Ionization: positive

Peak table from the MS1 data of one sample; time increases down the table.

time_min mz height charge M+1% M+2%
2.33 273.071 8.5e3 - - -
2.33 689.167 7.6e3 - - -
2.34 117.057 8.5e4 - - -
2.34 115.055 7.3e4 1 12 -
2.34 289.049 4.7e4 1 15 -
2.34 130.064 4.1e4 1 13 -
2.34 243.044 2.6e4 - - -
2.34 160.076 1.9e4 - - -
2.34 284.071 1.4e4 - - -
2.34 91.054 1.2e4 - - -
2.34 373.000 1.0e4 - - -
2.34 302.080 8.6e3 - - -
2.38 577.257 9.3e3 - - -
2.38 441.331 8.9e3 1 23 -
2.38 221.169 7.4e3 - - -
2.38 143.996 6.8e4 - - -
2.38 114.090 8.8e3 - - -
2.39 255.942 1.1e4 - - -
2.41 318.193 1.1e4 1 25 -
2.41 261.143 7.1e4 1 11 2
2.41 340.173 1.6e4 1 20 -
2.42 429.234 1.2e4 - - -
2.42 437.569 1.1e4 3 61 -
2.43 362.190 9.1e3 1 17 -
2.44 158.097 1.2e5 1 9 -
2.44 305.158 8.5e4 1 10 -
2.44 283.175 2.3e4 - - -
2.44 255.945 1.2e4 - - -
2.44 272.936 7.5e3 - - -
2.45 155.155 4.5e4 1 11 -
2.45 316.211 1.6e4 1 18 -
2.47 340.173 1.0e4 - - -
2.48 232.079 1.1e4 - - -
2.48 121.064 1.1e4 - - -
2.49 341.197 1.1e4 1 25 -
2.49 384.770 1.0e4 2 56 -
2.49 368.876 9.7e3 3 63 -
2.50 255.942 1.1e4 - - -
2.50 520.242 7.6e3 3 79 -
2.50 257.184 7.4e3 - - -
